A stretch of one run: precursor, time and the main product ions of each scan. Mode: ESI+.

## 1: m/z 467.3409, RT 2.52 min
266.151  100, 418.152  93, 393.085  90, 125.051  88, 213.037  88, 337.030  84, 387.115  83, 423.189  79, 192.074  76, 376.972  76, 431.221  72, 356.244  69, 148.072  66, 339.203  59, 433.144  53, 382.244  52, 444.230  50, 305.100  45, 402.965  45, 409.208  45, 342.985  41, 405.955  41, 134.112  22, 195.061  21

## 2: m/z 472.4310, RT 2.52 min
455.249  100, 95.047  35, 338.061  28, 416.888  28, 227.999  27, 277.349  27, 329.117  25, 165.044  24, 219.051  24, 469.457  23, 470.164  23, 234.083  21, 334.976  21, 187.074  21, 294.100  21, 305.170  21, 382.984  21, 430.172  21, 454.692  19, 283.141  18, 369.300  17, 185.041  17, 286.931  17, 435.159  17, 413.296  15, 361.139  15, 436.090  15, 456.243  14

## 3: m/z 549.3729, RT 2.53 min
205.051  100, 507.997  77, 286.021  71, 456.531  69, 331.877  59, 443.098  59, 414.041  54, 456.960  54, 383.143  51, 244.876  50, 403.185  47, 293.964  46, 387.154  46, 532.219  46, 348.119  43, 390.462  43, 445.036  43, 470.975  43, 289.068  40, 229.914  39, 151.996  36, 213.154  36, 499.138  36, 546.749  34, 491.186  33, 467.192  30, 293.173  20, 472.038  20

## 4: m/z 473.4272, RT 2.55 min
455.242  100, 448.699  48, 233.080  46, 373.303  46, 458.322  46, 454.102  45, 169.105  43, 150.999  39, 175.030  39, 147.074  38, 243.114  37, 457.288  37, 227.155  35, 457.258  35, 129.100  33, 376.944  32, 378.101  32, 288.899  32, 323.219  32, 397.321  32, 130.076  30, 431.121  30, 125.011  28, 193.073  27, 178.998  26, 286.176  26, 384.207  26, 343.091  24

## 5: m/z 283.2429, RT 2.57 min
265.140  100, 281.132  72, 105.072  68, 221.033  66, 145.118  60, 213.046  58, 281.086  58, 242.082  53, 242.286  51, 167.134  45, 189.085  43, 247.139  43, 162.987  42, 216.101  42, 251.080  42, 193.992  38, 208.991  38, 241.095  38, 192.173  37, 240.166  35, 109.060  33, 251.153  30, 263.121  22, 236.079  18, 227.071  11

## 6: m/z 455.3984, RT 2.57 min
367.192  100, 223.984  93, 287.139  89, 363.063  85, 344.006  81, 363.146  74, 374.118  74, 151.097  72, 265.129  70, 267.119  70, 288.149  63, 347.135  63, 453.226  61, 305.152  59, 312.162  59, 443.676  59, 200.137  57, 261.130  50, 229.169  46, 407.130  43, 435.093  30, 375.320  26

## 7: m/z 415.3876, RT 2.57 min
135.082  100, 106.043  96, 202.991  93, 320.941  89, 133.082  82, 216.127  82, 301.072  82, 326.990  78, 177.108  76, 339.214  76, 237.003  73, 399.251  73, 270.139  71, 279.081  71, 196.115  62, 312.084  62, 372.688  31

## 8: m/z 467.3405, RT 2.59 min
253.071  100, 447.739  93, 102.881  88, 324.065  83, 211.848  79, 385.031  76, 196.919  71, 307.113  64, 158.998  62, 249.089  60, 147.040  57, 333.093  55, 158.956  52, 330.082  50, 409.189  47, 450.826  45, 189.855  41, 162.952  29, 300.020  26, 465.211  24, 340.054  22, 433.128  19

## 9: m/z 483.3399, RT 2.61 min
345.063  100, 452.535  100, 151.097  98, 328.944  87, 467.097  86, 323.102  84, 179.065  82, 214.941  82, 237.093  82, 315.108  82, 398.079  82, 289.011  80, 257.873  75, 464.100  73, 137.050  70, 235.963  70, 210.065  68, 369.040  68, 464.178  68, 481.135  68, 183.100  66, 206.994  66, 343.737  66, 369.794  66, 313.017  64, 433.136  62, 193.085  61, 331.113  61

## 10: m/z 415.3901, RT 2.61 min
153.980  100, 216.121  93, 357.989  93, 221.141  90, 259.057  86, 134.983  83, 339.082  78, 223.131  76, 325.076  76, 133.081  72, 99.054  71, 160.071  71, 201.011  71, 129.098  69, 327.196  69, 367.112  67, 235.090  65, 265.158  65, 175.098  64, 241.136  64, 177.102  62, 191.030  62, 355.077  62, 283.078  59, 301.134  59, 109.058  55, 376.157  55, 116.066  53

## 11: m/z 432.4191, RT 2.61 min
415.253  100, 393.038  27, 133.043  25, 268.973  25, 169.854  24, 188.055  22, 222.145  22, 161.060  22, 177.121  22, 133.084  21, 412.132  21, 305.097  20, 325.051  20, 309.188  19, 341.259  19, 275.942  18, 269.103  18, 313.267  18, 229.130  17, 353.201  17, 140.980  17, 201.008  17, 397.056  17, 374.096  16, 397.246  16, 354.204  15, 371.226  15, 398.250  14

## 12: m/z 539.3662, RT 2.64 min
323.012  100, 220.106  91, 537.232  91, 283.141  85, 319.119  80, 347.139  77, 394.107  77, 167.067  75, 195.119  71, 224.983  69, 241.977  65, 130.035  60, 278.115  60, 484.979  57, 488.231  57, 536.234  57, 352.069  55, 476.689  55, 285.877  54, 239.085  51, 505.144  51, 428.960  48, 493.177  48, 149.057  46, 332.882  42, 509.186  42, 375.139  34, 537.156  32

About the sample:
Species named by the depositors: Homo sapiens
Instrument: maXis
Data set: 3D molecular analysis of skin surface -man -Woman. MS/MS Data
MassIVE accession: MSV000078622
